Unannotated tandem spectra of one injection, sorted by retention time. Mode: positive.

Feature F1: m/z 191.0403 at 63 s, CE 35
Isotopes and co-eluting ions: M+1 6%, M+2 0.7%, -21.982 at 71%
191.0398: 999
62.9815: 474
173.0293: 214
173.1798: 47
173.0366: 38
89.8612: 37

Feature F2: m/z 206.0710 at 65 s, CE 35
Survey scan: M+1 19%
206.0710: 999
128.1518: 343
146.8752: 307
79.9788: 305

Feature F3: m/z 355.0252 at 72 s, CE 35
197.0759: 999
73.0465: 762
91.0570: 582
215.0865: 316
267.0450: 159
285.0092: 133
179.0654: 79
293.0244: 72
268.9778: 68
249.0344: 50
223.0553: 50
337.0140: 50
311.0350: 43
170.0284: 29
167.0291: 27
241.0660: 26
198.0770: 26
156.0130: 24
75.0257: 22
61.0102: 21

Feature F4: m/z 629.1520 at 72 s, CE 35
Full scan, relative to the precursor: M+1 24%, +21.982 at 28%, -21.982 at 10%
337.0616: 999
315.0799: 102
204.0242: 72
279.0563: 48
160.0603: 32
293.0981: 30
203.0766: 26
132.0032: 20

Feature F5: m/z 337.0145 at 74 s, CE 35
132.0030: 999
204.0240: 778
197.0761: 701
146.0187: 461
203.0764: 385
175.0452: 343
138.0523: 342
178.0085: 297
215.0866: 261
279.0561: 203
62.9816: 197
160.0341: 158
233.0510: 128
103.9843: 124
267.0453: 123
221.0871: 104
247.0658: 96
217.0558: 94
164.0292: 92
134.0187: 85
221.0505: 61
72.0806: 60
182.0419: 47
189.0612: 45
120.0030: 43
235.0662: 41
261.0449: 40
311.0341: 35
169.0446: 31
156.0134: 30
179.0657: 28
203.0404: 28
141.9976: 26
251.1334: 22
190.0093: 21
156.8185: 21

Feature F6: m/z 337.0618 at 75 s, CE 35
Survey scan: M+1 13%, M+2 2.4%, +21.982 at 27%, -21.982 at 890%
132.0028: 999
337.0612: 940
204.0238: 811
215.0865: 611
197.0759: 608
203.0761: 438
146.0184: 435
175.0450: 331
138.0521: 310
279.0556: 274
178.0082: 272
62.9815: 203
267.0447: 150
217.0554: 146
233.0504: 145
160.0342: 130
221.0869: 130
164.0289: 122
103.9840: 118
247.0659: 104
72.0805: 87
261.0452: 81
221.0504: 80
134.0185: 76
189.0604: 64
120.0029: 56
156.0132: 55
235.0658: 52
311.0337: 52
182.0418: 47
170.0286: 41
203.0404: 37
185.0396: 33
241.0657: 33
285.0555: 32
167.0291: 31

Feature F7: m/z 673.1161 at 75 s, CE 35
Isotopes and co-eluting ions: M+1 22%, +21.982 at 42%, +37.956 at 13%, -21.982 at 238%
337.0613: 999
315.0795: 201
381.0250: 140
204.0239: 95
279.0558: 66
203.0762: 43
132.0028: 37
199.9903: 31
247.0663: 30
673.1162: 24

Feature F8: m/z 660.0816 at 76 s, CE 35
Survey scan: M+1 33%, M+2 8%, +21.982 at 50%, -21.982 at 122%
315.0799: 999
182.0420: 32
149.6169: 31
149.6064: 25
149.6267: 22
257.0736: 21

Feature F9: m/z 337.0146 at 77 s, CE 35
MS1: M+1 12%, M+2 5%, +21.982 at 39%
197.0762: 999
215.0868: 413
132.0030: 228
267.0454: 144
204.0242: 137
146.0186: 97
156.0132: 73
203.0766: 70
175.0455: 62
311.0356: 62
138.0523: 60
170.0288: 57
167.0294: 50
178.0086: 49
62.9815: 49
223.0553: 49
141.9976: 43
293.0244: 42
279.0565: 42
169.0448: 33
179.0658: 31
249.0343: 28
217.0574: 25
72.0805: 25
160.0342: 25
221.0868: 23
164.0288: 22
129.9980: 21
221.0506: 21

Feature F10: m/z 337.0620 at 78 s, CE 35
197.0760: 999
215.0865: 367
132.0028: 162
267.0452: 147
204.0238: 104
337.0614: 103
156.0131: 78
146.0183: 61
203.0763: 59
175.0450: 52
179.0656: 51
138.0521: 47
167.0290: 45
311.0355: 41
141.9976: 41
223.0550: 40
170.0289: 40
178.0083: 39
293.0251: 31
169.0449: 30
198.0774: 28
249.0349: 26
195.0607: 26
62.9815: 24
103.9842: 24
233.0507: 23
129.9973: 22
127.9818: 22

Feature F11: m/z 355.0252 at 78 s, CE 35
197.0760: 999
73.0466: 637
91.0571: 511
215.0866: 306
267.0451: 166
285.0092: 115
179.0655: 83
293.0246: 73
160.0600: 65
249.0344: 56
311.0349: 54
268.9780: 50
223.0553: 49
337.0139: 45
132.0652: 40
143.0812: 39
169.0448: 33
167.0289: 32
198.0772: 28
156.0129: 28
170.0289: 27
142.0734: 24
201.0864: 24
241.0657: 21
141.9975: 21
285.0553: 21
205.0448: 21

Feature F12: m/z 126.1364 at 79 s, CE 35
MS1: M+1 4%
62.0885: 999
61.0917: 264
42.0416: 136
65.0865: 115
60.0743: 109
48.0744: 100
126.1360: 86
44.0462: 70
58.0697: 57
49.0584: 41
84.9594: 28
56.9646: 21

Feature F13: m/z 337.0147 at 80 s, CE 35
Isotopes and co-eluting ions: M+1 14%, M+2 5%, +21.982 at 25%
197.0759: 999
215.0865: 388
267.0451: 133
132.0028: 125
204.0238: 72
156.0131: 59
146.0186: 51
167.0289: 50
311.0348: 49
179.0655: 49
170.0286: 44
223.0553: 41
141.9975: 37
293.0241: 37
203.0761: 35
169.0447: 32
175.0452: 32
249.0343: 30
178.0083: 26
241.0656: 25
198.0770: 25
138.0520: 25
62.9816: 24
185.0401: 24

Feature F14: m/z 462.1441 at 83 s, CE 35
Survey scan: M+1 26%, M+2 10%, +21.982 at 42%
126.1361: 999
317.0556: 22

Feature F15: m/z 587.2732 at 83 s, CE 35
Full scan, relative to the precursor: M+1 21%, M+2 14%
126.1361: 999

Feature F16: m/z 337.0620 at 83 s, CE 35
197.0762: 999
215.0868: 345
132.0030: 156
204.0241: 139
337.0617: 138
267.0453: 125
179.0656: 76
156.0132: 67
146.0187: 67
203.0764: 58
138.0524: 46
167.0292: 45
249.0350: 44
178.0085: 44
170.0289: 43
175.0452: 42
223.0557: 39
293.0248: 36
169.0449: 36
141.9977: 34
164.0293: 28
62.9816: 27
279.0568: 26
160.0343: 25
198.0769: 24
285.0560: 21
241.0657: 21
311.0349: 21

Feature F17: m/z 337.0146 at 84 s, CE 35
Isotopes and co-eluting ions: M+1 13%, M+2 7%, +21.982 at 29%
197.0759: 999
215.0865: 459
267.0451: 158
132.0028: 107
204.0238: 76
156.0130: 73
146.0185: 64
170.0287: 55
167.0289: 47
223.0554: 46
138.0522: 44
141.9976: 44
203.0762: 42
178.0084: 37
311.0343: 36
249.0345: 34
175.0450: 32
169.0446: 32
293.0244: 27
129.9975: 26
241.0654: 24
279.0558: 23
72.0805: 23
179.0652: 22
285.0554: 21
185.0395: 21

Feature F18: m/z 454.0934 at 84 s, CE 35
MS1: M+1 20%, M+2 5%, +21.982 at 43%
118.0859: 999
72.0805: 748

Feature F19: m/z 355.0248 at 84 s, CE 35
197.0760: 999
215.0866: 308
73.0465: 272
91.0571: 214
267.0451: 157
179.0655: 78
293.0245: 76
249.0345: 57
337.0143: 55
285.0093: 49
311.0350: 47
223.0554: 44
198.0768: 31
268.9781: 27
170.0287: 27
156.0130: 27
167.0291: 25
241.0658: 23
169.0446: 23

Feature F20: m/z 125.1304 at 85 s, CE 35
61.0916: 999
61.0823: 211
53.0471: 142
76.9656: 139

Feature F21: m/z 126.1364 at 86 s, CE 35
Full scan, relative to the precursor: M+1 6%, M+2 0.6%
62.0885: 999
61.0917: 265
126.1361: 227
65.0866: 110
60.0744: 107
42.0416: 96
48.0744: 86
58.0697: 70
44.0462: 69
49.0584: 43
84.9596: 21

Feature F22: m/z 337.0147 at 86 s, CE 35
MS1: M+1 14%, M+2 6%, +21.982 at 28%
198.0770: 999
197.0760: 553
216.0875: 497
215.0862: 325
268.0468: 228
199.0736: 131
228.7818: 88
335.0015: 86
210.8261: 76
62.0920: 74
66.0699: 73

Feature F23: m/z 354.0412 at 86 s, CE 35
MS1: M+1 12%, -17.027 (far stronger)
197.0763: 999
215.0869: 334
196.0802: 234
267.0454: 157
214.0908: 88
73.0467: 77
179.0659: 74
293.0249: 69
311.0354: 62
91.0573: 62
337.0145: 59
266.0494: 47
249.0350: 45
223.0556: 41
169.0450: 31
170.0290: 29
167.0293: 26
156.0133: 26
285.0558: 23
241.0666: 21

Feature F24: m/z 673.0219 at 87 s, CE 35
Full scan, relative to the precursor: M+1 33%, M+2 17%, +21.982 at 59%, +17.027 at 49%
197.0759: 999
267.0451: 847
337.0142: 835
337.0613: 738
293.0247: 513
215.0865: 405
311.0351: 380
355.0245: 328
249.0345: 202
285.0558: 101
179.0655: 96
223.0554: 96
204.0239: 86
205.0447: 41
203.0762: 33
279.0552: 31
338.0169: 28
317.0559: 28
655.9702: 24
336.0183: 23
195.0821: 23
191.8103: 22
68.8901: 20

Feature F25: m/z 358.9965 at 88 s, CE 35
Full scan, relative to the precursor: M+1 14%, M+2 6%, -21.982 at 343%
245.0372: 999
263.0478: 853
219.0580: 805
289.0273: 580
315.0066: 507
237.0686: 318
91.0570: 161
73.0466: 140
271.0168: 126
333.0169: 66
216.0105: 66
358.9958: 57
75.0435: 48
143.0814: 46
314.3011: 41
199.0739: 39
307.0372: 39
217.0064: 39
154.9361: 39
148.0456: 37
191.0161: 36
144.9883: 34
92.8734: 34
199.7672: 33
205.1796: 32

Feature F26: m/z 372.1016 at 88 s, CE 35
73.0465: 999
91.0571: 613
286.0098: 190
74.0461: 149
356.0697: 129
198.0772: 120
285.0094: 108
74.0499: 100
92.0567: 77
197.0759: 76
216.0881: 61
269.9777: 61
92.0604: 59
268.9780: 55
75.0258: 39
167.0551: 32
149.0444: 31
199.0733: 31
61.0102: 30
300.0623: 29
268.0467: 27
312.0378: 24
215.0862: 23
62.9894: 22
169.0348: 22

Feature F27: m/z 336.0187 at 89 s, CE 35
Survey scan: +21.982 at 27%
197.0760: 999
196.0799: 734
215.0866: 396
169.0350: 349
214.0906: 218
267.0452: 170
311.0334: 94
167.0290: 72
254.9800: 69
129.9516: 67
266.0497: 65
326.3960: 63
202.8136: 60
145.8741: 59
132.0917: 59
277.7206: 58
71.0463: 55

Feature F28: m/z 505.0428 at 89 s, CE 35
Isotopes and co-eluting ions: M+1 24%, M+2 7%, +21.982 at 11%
169.0353: 999
197.0760: 168
267.0452: 135
215.0866: 133
311.0351: 81
355.0248: 48
337.0143: 46
141.0404: 31
293.0247: 28
285.0558: 24
249.0346: 22

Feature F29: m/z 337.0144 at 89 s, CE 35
169.0355: 999
141.0406: 89
197.0763: 74
152.0090: 46
126.0298: 39
215.0868: 34

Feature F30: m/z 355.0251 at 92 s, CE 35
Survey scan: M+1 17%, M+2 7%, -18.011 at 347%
197.0762: 999
73.0467: 477
91.0572: 381
215.0868: 313
267.0453: 165
285.0095: 80
179.0657: 75
293.0247: 72
249.0348: 68
311.0353: 57
337.0145: 56
223.0555: 41
268.9783: 35
156.0133: 32
167.0292: 29
198.0776: 29
170.0289: 27
169.0448: 27
241.0663: 21
141.9976: 21
285.0559: 20

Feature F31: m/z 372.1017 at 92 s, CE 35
73.0466: 999
91.0571: 628
198.0770: 174
286.0098: 154
197.0759: 134
74.0461: 133
356.0702: 116
92.0566: 116
216.0876: 106
285.0093: 103
74.0499: 94
269.9780: 76
268.0461: 75
92.0604: 60
215.0865: 54
199.0728: 43
338.0152: 34
75.0260: 32
167.0555: 29
75.0436: 29
149.0446: 29
312.0375: 28
101.0592: 25
61.0102: 25
129.0546: 24
357.0650: 23
268.9780: 23
111.0439: 23
300.0608: 22
266.9991: 22
294.0276: 21
180.0664: 20
150.0442: 20

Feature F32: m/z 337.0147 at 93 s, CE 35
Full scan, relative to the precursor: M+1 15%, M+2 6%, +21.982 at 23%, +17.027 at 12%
197.0760: 999
215.0865: 803
267.0452: 202
311.0352: 76
170.0287: 74
156.0132: 71
141.9975: 53
241.0659: 47
169.0445: 44
185.0397: 43
144.0132: 38
167.0290: 36
285.0562: 35
223.0553: 34
249.0346: 31
127.9821: 29
183.0239: 25

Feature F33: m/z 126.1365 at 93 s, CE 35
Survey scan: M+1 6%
62.0885: 999
61.0917: 310
126.1361: 153
42.0416: 140
65.0866: 113
60.0744: 109
69.0332: 89
48.0744: 85
44.0462: 80
84.9594: 73
58.0698: 67
56.9645: 59
80.0493: 43
49.0584: 38
41.0385: 30
108.0441: 26
53.0385: 23
48.0521: 22

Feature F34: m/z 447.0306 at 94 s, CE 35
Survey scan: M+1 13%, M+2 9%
162.9986: 999
181.0092: 866
135.0037: 838
153.0143: 757
90.9474: 616
207.0549: 539
152.9810: 460
134.9704: 451
206.9883: 330
225.0657: 330
268.9888: 295
224.9977: 257
223.9913: 255
207.0217: 255
313.0449: 221
235.0501: 218
135.0370: 211
197.0373: 199
162.9653: 198
205.9820: 195
225.0323: 182
180.9760: 179
133.9974: 168
250.9782: 165
72.9368: 142
177.9873: 138
235.0167: 131
269.0552: 128
222.0438: 125
152.0079: 109
313.0118: 107
197.0039: 105
161.9923: 103
250.0385: 102
341.0069: 101
180.0028: 97

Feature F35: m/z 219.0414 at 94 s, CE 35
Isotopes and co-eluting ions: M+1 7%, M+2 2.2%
178.2921: 999
178.2826: 387
50.7255: 370
176.0898: 150
105.4175: 149
70.3746: 144
104.0565: 144
164.2590: 140
65.6188: 140
155.3987: 140
108.7245: 136

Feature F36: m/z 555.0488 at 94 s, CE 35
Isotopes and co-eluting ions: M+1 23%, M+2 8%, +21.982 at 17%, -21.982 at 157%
219.0412: 999

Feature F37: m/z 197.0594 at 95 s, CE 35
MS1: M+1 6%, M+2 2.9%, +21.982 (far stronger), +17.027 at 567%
70.0031: 999
45.0302: 278
46.0365: 236
68.9969: 169
132.0367: 139
113.0199: 124
131.0304: 119
114.0261: 104
141.0148: 83
133.0430: 75
89.0199: 71
58.0649: 67
88.0137: 54
130.0242: 52
160.0315: 48
112.0135: 46
44.0240: 38
43.0177: 31
129.0179: 30
57.0302: 25
142.0211: 25
81.0697: 22
58.0365: 22
111.0073: 21
63.0407: 21

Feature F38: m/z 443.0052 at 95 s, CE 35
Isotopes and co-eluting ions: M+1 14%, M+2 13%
162.9986: 999
158.9736: 971
203.0299: 957
130.9787: 880
135.0038: 815
90.9474: 723
132.9580: 489
134.9705: 485
202.9631: 301
231.0251: 299
206.9882: 244
247.0198: 228
309.0203: 218
160.9529: 213
133.0246: 207
205.0092: 195
264.9637: 185
162.9654: 184
268.9890: 179
202.9966: 171
72.9369: 168
131.0120: 167
205.9816: 163
174.9686: 159
133.9976: 158
250.9786: 150
181.0093: 149
152.9811: 148
153.0144: 139
246.9532: 135
148.9892: 135
176.9837: 135
175.0019: 135
177.0145: 134
184.9526: 133
218.0184: 130

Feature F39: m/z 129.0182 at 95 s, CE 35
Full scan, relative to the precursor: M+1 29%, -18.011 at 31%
68.9968: 999
43.0177: 313
83.0601: 59
55.0540: 50
69.0696: 34
41.0384: 33
87.0074: 22

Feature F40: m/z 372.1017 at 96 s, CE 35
73.0465: 999
91.0570: 634
198.0772: 234
74.0461: 152
197.0760: 116
286.0099: 114
74.0499: 109
92.0566: 101
268.0456: 88
216.0881: 76
269.9778: 74
356.0712: 74
285.0092: 68
199.0726: 62
61.0102: 61
215.0862: 53
167.0550: 53
92.0601: 52
268.9774: 46
101.0596: 45
75.0259: 40
217.0835: 40
129.0544: 37
300.0620: 32
312.0351: 32
111.0438: 32
294.0273: 26
250.0369: 25
65.0497: 23
70.0464: 23
53.9535: 23
192.0493: 21

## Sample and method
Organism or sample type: Homo sapiens
Mass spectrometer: Thermo Orbitrap Fusion Lumos Tribrid
Time: day 28 after CAR T infusion
Treatment: CD19 CAR T cell therapy
Clinical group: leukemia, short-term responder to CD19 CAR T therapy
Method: reversed-phase positive
Material: bone marrow serum
Run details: outcome: Short term responders
Dataset: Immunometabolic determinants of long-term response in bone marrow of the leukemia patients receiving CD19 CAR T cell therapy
